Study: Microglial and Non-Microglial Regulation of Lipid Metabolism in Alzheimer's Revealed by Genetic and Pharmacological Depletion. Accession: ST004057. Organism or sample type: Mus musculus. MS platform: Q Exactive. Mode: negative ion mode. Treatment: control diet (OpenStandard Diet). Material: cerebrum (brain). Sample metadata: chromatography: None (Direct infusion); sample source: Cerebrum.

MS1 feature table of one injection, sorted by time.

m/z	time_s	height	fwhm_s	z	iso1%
779.576	136	5.0e3	13	-	-
650.970	136	3.9e3	6	-	-
706.937	137	4.1e3	4	-	-
554.968	138	4.9e3	5	-	-
782.487	138	4.7e3	9	-	-
558.330	138	4.7e3	7	-	-
680.361	138	4.2e3	5	-	-
842.545	139	6.1e3	19	-	-
602.410	139	5.0e3	13	-	-
796.445	139	4.8e3	7	-	-
959.922	139	4.6e3	4	-	-
850.926	139	4.3e3	4	-	-
888.555	139	4.3e3	4	-	-
575.372	139	4.2e3	4	-	-
864.646	139	4.2e3	5	-	-
918.946	139	3.8e3	3	-	-
691.455	139	3.5e3	4	-	-
659.535	139	3.5e3	5	-	-
743.540	140	5.5e3	10	-	-
846.637	140	5.0e3	13	-	-
907.634	140	4.3e3	6	-	-
586.494	140	4.0e3	6	-	-
653.305	140	3.5e3	3	-	-
647.428	140	3.0e3	5	-	-
869.563	141	4.4e3	10	-	-
657.956	141	3.1e3	4	-	-
662.431	141	3.1e3	3	-	-
789.941	142	4.3e3	3	-	-
721.940	142	3.9e3	4	-	-
923.936	142	3.0e3	4	-	-
974.933	144	3.3e3	5	-	-
608.941	146	9.4e3	6	-	-
608.450	146	7.9e3	4	-	-
748.473	146	7.6e3	3	-	-
626.967	146	6.7e3	5	-	-
776.957	146	6.5e3	5	-	-
924.934	146	6.5e3	5	-	-
790.955	146	6.3e3	10	-	-
843.529	146	5.9e3	7	-	-
738.959	146	5.5e3	6	-	-
760.439	147	1.2e4	3	-	-
959.420	147	1.0e4	3	-	-
651.946	147	8.6e3	4	-	-
618.446	147	7.6e3	2	-	-
739.508	147	5.8e3	14	-	-
802.939	147	5.6e3	18	-	-
737.492	147	5.4e3	7	-	-
791.938	147	5.2e3	3	-	-
837.620	147	5.2e3	6	-	-
700.966	147	4.5e3	5	-	-
629.489	147	4.4e3	4	-	-
622.357	147	5.0e3	7	-	-
767.562	148	5.7e3	15	-	-
608.961	148	4.1e3	6	-	-
849.638	149	4.4e3	6	-	-
893.427	149	1.1e4	5	-	-
862.976	149	7.6e3	4	-	-
942.805	149	7.6e3	4	-	-
575.954	149	7.4e3	3	-	-
590.969	149	7.0e3	9	-	-
659.440	149	7.0e3	6	-	-
821.563	149	6.2e3	4	-	-
874.956	149	6.1e3	5	-	-
823.942	149	5.9e3	4	-	-
938.930	150	6.8e3	5	-	-
858.943	150	6.5e3	8	-	-
847.642	150	5.0e3	5	-	-
683.468	150	4.5e3	4	-	-
846.636	150	4.1e3	5	-	-
689.948	150	4.1e3	6	-	-
832.605	150	3.5e3	5	-	-
586.495	151	3.8e3	4	-	-
871.927	151	4.7e3	5	-	-
649.385	151	4.1e3	5	-	-
989.927	152	4.8e3	6	-	-
887.924	152	3.5e3	5	-	-
760.510	154	1.3e4	4	-	-
827.517	154	1.3e4	5	-	-
909.547	154	1.3e4	4	-	-
882.526	154	1.3e4	4	-	-
811.527	154	1.2e4	6	-	-
659.548	154	1.1e4	7	-	-
806.529	154	1.0e4	4	-	-
749.477	154	9.2e3	4	-	-
954.839	154	9.0e3	15	-	-
900.923	154	8.8e3	8	-	-
824.958	154	8.5e3	4	-	-
861.891	154	8.4e3	4	-	-
778.899	154	8.3e3	7	-	-
619.413	154	7.7e3	12	-	-
957.786	154	6.4e3	8	-	-
792.951	154	1.1e4	14	-	-
988.927	154	1.0e4	7	-	-
892.945	154	1.0e4	21	-	-
784.546	154	9.5e3	6	-	-
993.924	154	9.2e3	11	-	-
833.550	154	9.0e3	4	-	-
852.935	154	8.8e3	34	-	-
784.949	154	8.7e3	7	-	-
884.943	154	8.6e3	6	-	-
880.942	154	8.4e3	5	-	-
765.307	154	8.2e3	22	-	-
871.948	154	7.8e3	8	-	-
879.603	154	7.4e3	4	-	-
852.953	154	6.9e3	8	-	-
984.823	154	6.9e3	15	-	-
923.936	154	5.8e3	8	-	-
729.560	154	5.2e3	26	-	-
904.615	155	1.2e4	5	3	116
694.356	155	1.2e4	5	-	-
790.955	155	1.2e4	8	-	-
574.973	155	1.1e4	13	-	-
651.442	155	1.1e4	4	-	-
788.973	155	1.0e4	6	-	-
906.632	155	1.0e4	12	-	-
685.444	155	9.9e3	6	-	-
851.429	155	9.4e3	13	-	-
776.957	155	9.3e3	8	-	-
575.955	155	9.1e3	4	-	-
641.445	155	9.0e3	5	-	-
833.514	155	8.9e3	7	-	-
893.930	155	8.3e3	3	-	-
728.902	155	8.2e3	10	-	-
558.963	155	7.7e3	21	-	-
628.909	155	7.6e3	7	-	-
796.985	155	7.6e3	9	-	-
714.370	155	6.7e3	8	-	-
718.440	155	1.3e4	7	-	-
692.957	155	1.2e4	7	-	-
608.450	155	1.1e4	4	-	-
718.463	155	1.1e4	5	-	-
742.954	155	1.1e4	13	-	-
850.521	155	1.0e4	3	-	-
572.959	155	9.2e3	5	-	-
642.960	155	8.7e3	10	-	-
590.969	155	8.5e3	10	-	-
942.805	155	7.9e3	8	-	-
908.940	155	7.5e3	7	-	-
924.933	155	7.4e3	15	-	-
650.970	155	6.9e3	15	-	-
969.943	155	6.6e3	6	-	-
634.974	155	6.2e3	4	-	-
557.946	156	8.8e3	13	-	-
557.963	156	1.3e4	20	-	-
768.437	156	1.1e4	4	-	-
878.495	156	1.1e4	7	-	-
849.844	156	9.9e3	28	-	-
861.942	156	9.9e3	7	-	-
911.889	156	8.7e3	4	-	-
740.959	156	8.4e3	8	-	-
952.929	156	8.2e3	24	-	-
721.940	156	6.8e3	13	-	-
805.937	157	4.0e3	5	-	-
596.999	158	5.0e3	3	-	-
936.917	158	9.1e3	24	-	-
836.924	158	9.0e3	17	-	-
802.938	158	6.1e3	4	-	-
657.956	159	5.3e3	3	-	-
927.933	160	1.3e4	7	-	-
786.928	160	1.2e4	44	-	-
581.432	160	1.2e4	13	-	-
578.912	160	9.2e3	8	-	-
681.959	160	8.8e3	5	-	-
833.550	160	7.6e3	7	-	-
652.949	160	7.4e3	19	-	-
677.447	160	1.2e4	9	-	-
718.463	160	1.2e4	13	-	-
860.432	160	1.1e4	5	-	-
901.541	160	9.2e3	4	-	-
556.964	160	9.0e3	11	-	-
840.952	160	8.6e3	16	-	-
724.964	160	8.6e3	12	-	-
774.433	160	7.8e3	7	-	-
723.948	160	7.7e3	5	-	-
789.524	160	6.9e3	4	-	-
584.962	161	7.6e3	54	-	-
848.634	161	8.1e3	19	-	-
818.525	161	7.1e3	13	-	-
943.424	162	1.2e4	13	-	-
728.902	162	1.0e4	4	-	-
957.785	162	8.3e3	12	-	-
739.507	162	6.7e3	7	-	-
700.966	162	6.5e3	6	-	-
584.978	162	6.5e3	7	-	-
554.968	162	6.3e3	7	-	-
862.976	162	6.2e3	4	-	-
740.382	162	6.3e3	7	-	-
794.566	162	5.4e3	10	-	-
767.562	162	5.2e3	9	-	-
869.563	162	5.0e3	6	-	-
811.895	163	8.8e3	5	-	-
861.891	163	8.5e3	7	-	-
655.949	163	8.4e3	25	-	-
918.926	163	5.0e3	6	-	-
673.551	163	4.4e3	6	-	-
850.521	164	8.1e3	10	-	-
692.957	164	7.7e3	3	-	-
983.916	164	7.2e3	7	-	-
890.949	164	6.8e3	9	-	-
606.962	164	5.9e3	3	-	-
